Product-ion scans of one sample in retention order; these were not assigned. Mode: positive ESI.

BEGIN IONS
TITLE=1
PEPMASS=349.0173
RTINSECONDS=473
95.084 31
129.101 100
130.104 10
257.197 13
298.728 42
298.980 43
299.229 13
317.889 20
318.224 9
323.231 100
323.901 10
328.907 9
337.016 39
337.268 29
340.771 100
341.022 44
341.274 13
344.020 14
344.268 11
345.022 14
345.271 16
349.016 29
END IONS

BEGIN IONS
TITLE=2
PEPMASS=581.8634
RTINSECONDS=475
102.065 24
112.074 38
124.079 51
129.100 37
133.084 70
140.069 62
143.117 26
146.092 46
157.133 66
171.113 39
177.112 42
185.129 62
211.107 100
218.113 28
282.181 44
284.197 37
310.176 88
311.179 34
326.243 52
355.231 39
381.213 68
565.333 28
END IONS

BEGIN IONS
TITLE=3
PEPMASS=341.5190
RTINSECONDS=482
95.084 16
109.099 4
129.101 50
130.104 4
155.142 9
216.134 4
240.232 100
241.235 13
257.196 11
323.230 9
328.906 11
329.242 8
337.016 3
END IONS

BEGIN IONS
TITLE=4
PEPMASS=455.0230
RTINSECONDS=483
142.085 4
144.080 7
161.108 7
162.110 1
213.160 2
220.168 9
227.175 1
260.175 46
261.179 9
269.703 1
295.200 2
326.244 100
326.746 26
327.247 14
439.328 8
440.330 2
448.349 3
448.677 5
449.014 5
449.349 3
449.683 3
455.024 70
END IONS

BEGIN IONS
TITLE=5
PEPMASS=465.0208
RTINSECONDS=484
109.098 6
129.101 10
161.108 6
185.166 6
213.158 13
260.174 9
326.243 47
327.242 7
360.741 9
398.303 6
402.977 7
449.677 6
453.691 100
454.024 56
454.360 33
454.692 6
455.022 17
455.356 10
455.693 9
457.688 9
462.353 7
465.022 86
END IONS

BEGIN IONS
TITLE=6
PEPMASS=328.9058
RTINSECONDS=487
95.084 54
107.966 21
121.097 25
123.114 38
129.101 100
130.106 28
232.210 17
239.239 17
267.269 21
285.279 36
303.291 21
306.961 18
310.218 17
313.228 21
319.289 17
321.891 18
323.001 17
325.799 25
326.000 20
326.138 17
326.249 30
327.251 32
END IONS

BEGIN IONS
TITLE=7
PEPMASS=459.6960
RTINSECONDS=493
129.100 3
385.293 3
442.672 4
443.006 3
444.346 12
444.681 9
445.015 2
448.346 3
448.678 6
449.015 3
449.350 3
452.674 3
453.020 4
453.347 4
453.686 5
454.020 4
454.353 4
454.677 3
455.682 7
456.012 7
456.346 5
459.695 100
END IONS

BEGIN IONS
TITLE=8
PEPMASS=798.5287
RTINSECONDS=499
124.079 31
127.071 15
133.085 56
173.095 23
177.112 25
184.120 20
196.141 16
224.131 18
239.139 35
242.144 19
272.173 16
342.236 32
352.112 16
370.233 100
433.279 27
434.278 17
483.316 41
596.399 34
629.710 20
673.521 16
696.056 18
709.484 46
END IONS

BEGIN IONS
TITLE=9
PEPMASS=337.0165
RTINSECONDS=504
95.084 49
129.100 100
130.061 19
153.101 15
154.156 20
185.164 17
257.199 21
272.167 38
273.172 23
301.127 22
317.122 19
323.229 17
325.814 50
325.962 14
333.254 14
334.824 17
335.318 15
END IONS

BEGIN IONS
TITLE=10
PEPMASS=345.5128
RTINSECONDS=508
95.083 30
120.079 17
129.101 57
130.104 7
171.114 8
256.105 9
257.196 11
265.109 14
294.222 7
298.729 21
298.978 13
301.130 49
302.128 22
310.135 9
311.883 9
317.890 9
321.245 7
323.231 57
323.899 12
337.016 100
337.267 60
337.770 9
END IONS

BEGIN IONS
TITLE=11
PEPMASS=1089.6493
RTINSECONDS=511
120.078 20
121.081 5
203.138 24
233.165 17
261.160 24
262.160 7
273.124 5
343.202 51
344.198 7
350.206 92
351.209 13
352.215 4
381.210 7
433.242 9
517.335 5
540.462 5
545.332 100
546.337 43
547.343 14
567.315 65
568.320 21
568.378 5
END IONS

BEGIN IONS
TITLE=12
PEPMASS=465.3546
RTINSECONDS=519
95.084 23
97.098 7
129.101 100
130.104 9
199.106 6
238.156 8
257.198 23
367.273 10
378.955 11
385.291 9
396.318 6
397.969 19
398.306 8
440.827 7
447.348 7
448.022 8
452.016 9
453.691 77
454.025 66
454.358 21
457.695 13
458.359 9
END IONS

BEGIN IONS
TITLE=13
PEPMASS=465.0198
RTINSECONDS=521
95.084 13
109.099 7
124.078 6
129.101 100
130.104 7
171.113 7
205.134 8
257.196 10
385.291 10
397.970 7
398.304 9
433.366 6
447.683 11
448.016 15
448.348 9
452.348 7
453.690 75
454.026 49
454.359 38
454.693 11
457.693 7
458.025 8
END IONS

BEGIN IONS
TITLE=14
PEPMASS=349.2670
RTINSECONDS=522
95.084 19
109.100 9
129.101 62
171.113 9
257.197 8
294.222 7
298.729 26
298.979 16
299.231 10
311.886 8
317.221 7
317.891 11
323.231 82
323.899 16
340.771 99
341.021 45
341.272 13
345.014 8
349.268 100
END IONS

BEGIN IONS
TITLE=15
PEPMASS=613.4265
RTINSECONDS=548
101.057 15
102.066 32
103.074 14
109.074 47
124.079 45
129.091 24
131.086 15
133.085 100
134.086 15
146.093 12
147.101 14
153.101 13
158.092 10
165.082 9
168.107 11
173.116 11
175.113 13
177.112 29
182.124 13
183.110 9
191.127 14
298.209 13
END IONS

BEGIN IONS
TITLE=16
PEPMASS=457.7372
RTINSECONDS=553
95.084 100
129.100 22
170.117 22
300.138 19
320.152 23
320.660 67
321.162 38
321.658 18
333.670 29
342.674 67
343.177 20
356.682 18
368.199 25
377.201 34
378.201 18
378.700 19
399.217 71
399.714 22
400.217 51
400.718 23
401.215 30
457.737 22
END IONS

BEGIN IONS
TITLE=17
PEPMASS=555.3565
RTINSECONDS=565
98.082 11
102.065 4
131.085 2
133.085 7
134.025 3
137.070 17
171.095 5
177.111 4
179.081 8
196.108 25
197.110 3
217.100 100
218.102 11
219.097 3
314.116 4
339.262 3
403.296 4
420.317 3
517.385 6
518.395 4
538.337 3
555.356 11
END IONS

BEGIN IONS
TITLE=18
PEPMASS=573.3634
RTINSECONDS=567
120.079 100
121.083 11
124.080 4
133.086 6
146.094 4
196.169 4
203.139 36
204.141 4
224.164 24
225.167 3
233.165 32
234.168 5
261.159 18
262.163 3
313.214 3
325.225 4
343.237 15
350.207 20
351.211 5
371.232 26
372.236 6
573.364 4
END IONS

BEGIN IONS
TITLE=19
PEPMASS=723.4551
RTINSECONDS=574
102.066 18
103.073 18
133.085 36
143.116 21
157.133 26
159.075 23
171.113 98
185.129 50
196.107 17
214.118 34
230.114 18
284.196 100
285.197 23
298.213 17
327.238 18
355.233 71
367.233 18
438.274 20
454.305 21
468.319 39
567.385 30
723.455 24
END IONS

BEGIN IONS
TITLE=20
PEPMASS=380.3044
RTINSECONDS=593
95.084 30
96.087 4
97.063 5
101.104 7
109.100 8
112.075 5
129.101 100
130.104 8
139.085 5
146.129 4
155.141 7
195.148 6
205.134 4
212.177 5
216.135 6
223.142 7
238.156 5
238.218 5
240.170 4
257.198 12
323.231 3
374.945 5
END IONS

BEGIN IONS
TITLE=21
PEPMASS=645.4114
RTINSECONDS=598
113.069 19
141.064 20
185.128 63
214.116 22
230.111 18
284.195 23
298.211 86
369.287 24
397.282 45
412.222 28
468.317 42
469.322 18
525.304 22
553.405 24
560.363 33
560.866 27
566.376 19
581.401 54
596.339 51
597.342 26
601.395 19
645.413 100
END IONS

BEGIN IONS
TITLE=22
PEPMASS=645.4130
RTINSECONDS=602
141.065 9
159.077 10
185.128 27
196.108 10
214.117 13
230.113 11
284.196 13
298.211 39
355.232 10
369.252 9
397.282 25
412.220 15
468.317 21
530.859 9
560.364 11
560.861 11
581.401 23
595.899 11
596.340 51
596.394 12
597.341 13
645.412 100
END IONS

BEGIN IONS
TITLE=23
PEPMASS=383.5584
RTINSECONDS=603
95.084 38
129.100 100
155.142 19
337.263 40
340.766 38
368.941 18
372.046 23
372.298 34
374.944 18
375.802 31
376.052 22
379.055 66
379.304 49
380.049 29
380.302 25
380.794 22
381.046 20
END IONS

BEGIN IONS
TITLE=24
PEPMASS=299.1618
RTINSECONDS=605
95.084 13
97.065 14
98.066 11
107.083 26
124.120 12
149.097 12
149.130 17
153.125 28
154.127 14
161.093 16
162.101 22
166.940 11
186.185 11
204.110 11
212.236 16
221.120 18
222.120 26
223.124 17
251.240 14
266.179 12
297.209 12
299.161 100
END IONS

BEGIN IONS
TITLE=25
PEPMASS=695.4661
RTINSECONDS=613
129.100 21
133.086 31
185.129 46
196.131 16
199.179 20
203.140 37
227.174 46
267.171 100
298.214 49
326.243 49
371.163 24
380.253 52
381.260 18
398.269 26
429.304 29
430.313 19
439.328 40
446.301 21
458.304 36
467.205 22
493.338 35
500.343 18
END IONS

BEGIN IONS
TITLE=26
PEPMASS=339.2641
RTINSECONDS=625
98.022 64
105.031 100
107.083 64
112.075 57
116.076 61
121.964 54
132.977 60
137.066 94
142.078 57
147.101 53
159.030 53
161.000 64
165.076 56
171.182 68
185.078 58
192.052 67
205.144 64
207.016 75
216.130 61
224.240 60
249.167 57
332.214 53
END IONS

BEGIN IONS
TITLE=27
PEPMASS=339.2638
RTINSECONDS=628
95.084 84
97.098 44
100.118 42
100.929 40
107.084 41
109.102 62
110.068 36
120.077 43
129.100 98
133.085 37
141.127 36
144.006 50
155.144 58
163.077 69
180.172 42
200.209 42
266.942 49
277.166 42
282.280 44
283.259 41
325.140 38
336.322 100
END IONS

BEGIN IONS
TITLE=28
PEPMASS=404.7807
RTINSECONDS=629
95.084 100
157.133 27
168.138 23
185.128 39
196.133 57
199.180 31
203.139 89
204.142 10
227.175 58
239.175 25
267.170 96
268.171 22
271.201 19
285.182 12
298.212 38
316.223 21
339.202 11
340.258 13
380.254 52
381.255 11
387.261 13
398.264 27
END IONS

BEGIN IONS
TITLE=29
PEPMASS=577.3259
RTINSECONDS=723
95.083 5
158.081 31
159.085 4
215.106 4
232.132 7
250.143 11
282.187 4
288.164 4
300.199 35
301.201 6
328.194 36
329.197 6
389.205 4
407.216 5
543.343 100
544.346 36
545.347 4
557.360 4
559.321 28
560.320 7
575.369 5
577.330 54
END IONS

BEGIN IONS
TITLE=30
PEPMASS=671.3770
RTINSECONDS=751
112.086 20
119.084 18
129.100 6
133.085 8
141.113 100
163.111 6
219.172 9
267.124 40
323.185 46
324.187 5
342.271 13
342.768 9
379.249 7
415.177 7
433.186 18
471.240 7
489.249 13
527.295 10
531.271 13
532.274 8
545.311 11
562.451 8
END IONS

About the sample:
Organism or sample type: Xenorhabdus
Instrument: impact
Study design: UPLC-HRMS screen of 30 entomopathogenic bacterial strains of the genera Xenorhabdus and Photorhabdus. Culture extracts of each strain were measured alongside blanks and medium controls to compare their metabolite profiles.
Preparation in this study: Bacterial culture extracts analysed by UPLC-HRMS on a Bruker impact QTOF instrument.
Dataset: Xenorhabdus Photorhabdus GoetheUni
